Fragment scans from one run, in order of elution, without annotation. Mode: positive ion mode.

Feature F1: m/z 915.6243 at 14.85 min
313.276  1.000 | 335.258  0.689 | 261.221  0.285 | 314.280  0.221 | 163.057  0.148 | 336.263  0.138 | 573.488  0.138 | 574.493  0.130 | 497.316  0.129 | 123.116  0.116 | 135.113  0.116 | 335.194  0.104 | 591.497  0.104 | 243.210  0.083 | 137.127  0.080 | 369.238  0.075 | 291.228  0.072 | 163.142  0.070

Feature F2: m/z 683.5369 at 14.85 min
401.268  1.000 | 403.284  0.430 | 573.489  0.248 | 402.266  0.234 | 575.494  0.191 | 404.287  0.148 | 313.273  0.141 | 133.099  0.137 | 574.486  0.112 | 572.480  0.099 | 169.028  0.094 | 253.141  0.081 | 571.477  0.081 | 261.234  0.081 | 401.186  0.081 | 623.505  0.079 | 581.483  0.071 | 317.243  0.068

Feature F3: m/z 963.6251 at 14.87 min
683.369  1.000 | 684.366  0.313 | 685.391  0.169 | 111.076  0.153 | 802.572  0.123 | 341.254  0.121

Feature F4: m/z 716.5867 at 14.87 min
264.268  1.000 | 252.271  0.246 | 265.271  0.177 | 518.489  0.140 | 282.276  0.080 | 536.500  0.076 | 305.170  0.068 | 272.253  0.067 | 433.256  0.058 | 714.504  0.058 | 266.282  0.040 | 519.499  0.039 | 506.481  0.039 | 520.497  0.038 | 713.534  0.036 | 419.255  0.035 | 698.561  0.034 | 255.222  0.032

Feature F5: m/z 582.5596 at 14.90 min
264.269  1.000 | 252.266  0.254 | 265.270  0.148 | 282.278  0.129 | 558.019  0.113 | 211.199  0.038 | 107.086  0.036 | 277.175  0.036 | 265.244  0.035

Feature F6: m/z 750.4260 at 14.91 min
709.379  1.000 | 711.377  0.585 | 710.382  0.504 | 712.377  0.143 | 345.171  0.066 | 694.343  0.051 | 184.070  0.045 | 683.532  0.045 | 243.145  0.044 | 693.355  0.034 | 342.274  0.033

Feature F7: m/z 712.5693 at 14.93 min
414.299  1.000 | 599.498  0.238 | 215.177  0.231 | 431.244  0.215 | 339.263  0.204 | 203.142  0.149 | 134.978  0.136 | 597.480  0.136 | 415.307  0.128 | 149.131  0.126 | 598.492  0.126 | 340.271  0.125 | 600.506  0.121 | 321.264  0.111 | 187.148  0.107 | 201.164  0.107 | 231.174  0.100 | 205.159  0.093

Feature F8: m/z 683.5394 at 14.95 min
401.266  1.000 | 402.268  0.255 | 403.275  0.078 | 573.484  0.050 | 261.226  0.041 | 575.503  0.040 | 169.021  0.031

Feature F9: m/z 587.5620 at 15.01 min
558.021  1.000 | 476.004  0.358 | 586.042  0.320 | 496.018  0.264 | 393.970  0.208 | 95.054  0.206 | 486.379  0.177

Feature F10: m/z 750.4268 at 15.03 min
709.379  1.000 | 711.380  0.513 | 710.386  0.389 | 712.380  0.106 | 683.517  0.095 | 747.502  0.055 | 693.339  0.044 | 710.308  0.043 | 401.271  0.034 | 684.525  0.033

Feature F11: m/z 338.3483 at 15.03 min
296.330  1.000 | 93.070  0.818 | 114.089  0.818 | 102.091  0.769 | 135.116  0.769 | 88.075  0.676 | 177.165  0.591 | 109.099  0.564 | 95.088  0.538 | 107.082  0.529 | 121.096  0.449 | 86.061  0.436 | 105.068  0.396 | 242.245  0.396 | 149.133  0.387 | 303.308  0.387 | 125.091  0.347 | 186.183  0.347

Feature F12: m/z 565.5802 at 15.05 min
310.310  1.000 | 282.279  0.873 | 311.312  0.191 | 283.284  0.170 | 327.336  0.163 | 281.296  0.155 | 299.306  0.149 | 309.326  0.124

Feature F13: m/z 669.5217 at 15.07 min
609.482  1.000 | 667.547  0.774 | 284.807  0.737 | 667.455  0.628 | 285.009  0.599 | 419.974  0.599 | 109.098  0.592 | 165.115  0.577 | 418.995  0.570

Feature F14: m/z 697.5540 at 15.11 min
323.258  1.000 | 401.265  1.000 | 321.231  0.942 | 414.304  0.927 | 149.132  0.672 | 321.276  0.582 | 340.272  0.561 | 121.099  0.552 | 574.501  0.532 | 573.491  0.529 | 215.180  0.503 | 417.250  0.494 | 158.083  0.439 | 201.160  0.398 | 257.191  0.358 | 339.270  0.349 | 415.264  0.349 | 109.099  0.323

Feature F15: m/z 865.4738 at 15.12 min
697.535  1.000 | 698.537  0.474 | 699.546  0.126 | 323.257  0.072 | 697.352  0.054 | 700.537  0.052 | 467.166  0.039

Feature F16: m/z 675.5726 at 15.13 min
357.279  1.000 | 358.283  0.246 | 339.267  0.113 | 265.252  0.108 | 247.168  0.074 | 215.178  0.073 | 261.184  0.071 | 283.263  0.067 | 247.242  0.065 | 311.273  0.060 | 221.153  0.056 | 275.200  0.052 | 149.132  0.052 | 161.132  0.050 | 201.164  0.049 | 163.148  0.047 | 195.138  0.046 | 175.148  0.044

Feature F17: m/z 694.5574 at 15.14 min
357.278  1.000 | 414.298  0.789 | 323.260  0.688 | 358.284  0.619 | 201.160  0.395 | 339.269  0.393 | 149.130  0.323 | 397.268  0.316 | 321.258  0.295 | 265.253  0.267 | 161.131  0.265 | 173.133  0.257 | 229.156  0.221 | 229.197  0.214 | 694.549  0.190 | 145.100  0.185 | 283.261  0.175 | 322.256  0.154

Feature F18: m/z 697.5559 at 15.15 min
323.257  1.000 | 397.270  0.390 | 401.267  0.363 | 324.257  0.173 | 415.247  0.145 | 121.100  0.141 | 573.479  0.139 | 303.277  0.130 | 339.268  0.120 | 398.279  0.119 | 415.310  0.112 | 241.196  0.101 | 695.484  0.099 | 243.210  0.098 | 102.072  0.097 | 135.114  0.096 | 183.046  0.091 | 321.235  0.091

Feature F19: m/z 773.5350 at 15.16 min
495.294  1.000 | 519.294  0.579 | 496.308  0.306 | 520.291  0.292 | 184.070  0.287 | 729.450  0.203 | 243.090  0.198 | 771.540  0.123 | 413.200  0.117 | 493.272  0.115 | 277.181  0.113 | 431.213  0.111 | 358.279  0.108 | 730.461  0.103 | 521.307  0.102 | 771.498  0.099 | 731.481  0.097 | 311.262  0.094

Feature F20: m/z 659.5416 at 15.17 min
359.256  1.000 | 357.281  0.296 | 360.262  0.243 | 657.517  0.132 | 211.145  0.109 | 323.258  0.079 | 339.271  0.075 | 622.447  0.069 | 133.104  0.067 | 215.183  0.059 | 147.113  0.054 | 221.155  0.054 | 175.131  0.053 | 169.098  0.052 | 247.175  0.052 | 209.188  0.052 | 301.246  0.052 | 111.123  0.051

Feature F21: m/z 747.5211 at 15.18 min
491.262  1.000 | 709.381  0.713 | 497.309  0.433 | 492.269  0.226 | 710.382  0.190 | 357.280  0.153 | 184.071  0.115 | 498.317  0.114 | 307.224  0.083 | 313.272  0.062 | 123.119  0.058 | 359.297  0.057 | 121.102  0.054 | 493.268  0.044 | 217.191  0.041 | 335.254  0.037 | 135.115  0.036 | 243.079  0.036

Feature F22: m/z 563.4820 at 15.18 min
282.279  1.000 | 310.310  0.961 | 313.275  0.436 | 215.179  0.264 | 233.192  0.254 | 307.225  0.235 | 299.305  0.231 | 281.295  0.167 | 309.327  0.162 | 311.316  0.157 | 135.116  0.149 | 314.275  0.135 | 327.338  0.128 | 283.279  0.116 | 149.133  0.108 | 123.116  0.099 | 95.085  0.093 | 109.099  0.089

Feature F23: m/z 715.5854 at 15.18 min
357.279  1.000 | 359.293  0.444 | 358.286  0.225 | 195.139  0.201 | 249.185  0.197 | 163.150  0.154 | 149.132  0.153 | 360.298  0.151 | 263.201  0.149 | 189.162  0.142 | 339.272  0.137 | 277.221  0.133 | 341.285  0.122 | 109.100  0.120 | 416.320  0.118 | 181.122  0.117 | 221.150  0.110 | 713.480  0.108

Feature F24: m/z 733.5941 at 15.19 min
357.278  1.000 | 359.293  0.354 | 358.282  0.164 | 195.140  0.137 | 149.133  0.113 | 221.151  0.096 | 109.101  0.091 | 360.302  0.082 | 263.201  0.082 | 135.116  0.081 | 249.180  0.080 | 621.488  0.074 | 731.455  0.071 | 175.148  0.065 | 339.263  0.060 | 235.166  0.059 | 203.179  0.056 | 261.183  0.056

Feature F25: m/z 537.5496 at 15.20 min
282.281  1.000 | 283.283  0.173 | 299.306  0.137 | 281.295  0.115

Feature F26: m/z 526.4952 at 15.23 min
236.237  1.000 | 224.237  0.296 | 254.249  0.138 | 237.239  0.134 | 225.237  0.052 | 255.252  0.044

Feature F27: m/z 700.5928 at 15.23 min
264.269  1.000 | 265.271  0.177 | 252.267  0.172 | 282.278  0.113 | 520.513  0.075 | 502.498  0.066 | 401.260  0.063 | 521.513  0.045 | 682.556  0.038 | 572.482  0.036 | 402.272  0.034 | 123.116  0.031

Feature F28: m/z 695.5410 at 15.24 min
321.238  1.000 | 401.269  0.372 | 415.241  0.147 | 264.276  0.140 | 195.135  0.133 | 173.133  0.132 | 149.132  0.122 | 311.266  0.121 | 295.262  0.117 | 253.192  0.114 | 115.071  0.113 | 197.098  0.113 | 692.464  0.102 | 93.063  0.098 | 125.095  0.098 | 693.516  0.097 | 322.241  0.096 | 189.171  0.095

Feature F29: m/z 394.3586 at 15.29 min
322.253  1.000 | 134.093  0.751 | 135.099  0.256 | 129.068  0.251 | 319.303  0.244 | 177.136  0.203 | 323.261  0.200

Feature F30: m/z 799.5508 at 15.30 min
519.293  1.000 | 521.308  0.706 | 797.562  0.279 | 520.292  0.255 | 243.079  0.251 | 335.258  0.213 | 184.073  0.195 | 349.229  0.179 | 95.079  0.177 | 631.483  0.175 | 134.987  0.154 | 522.310  0.148 | 336.267  0.130 | 337.269  0.130 | 797.501  0.116 | 637.518  0.113 | 157.123  0.111 | 364.250  0.108

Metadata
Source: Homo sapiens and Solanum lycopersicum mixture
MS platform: maXis
Sample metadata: extract: 70/30 methanol/water, SPE Oasis HLB; serum percent: 0; material: mixture of human serum (NIST SRM 1950), human fecal extracts and tomato seedling extract
Study: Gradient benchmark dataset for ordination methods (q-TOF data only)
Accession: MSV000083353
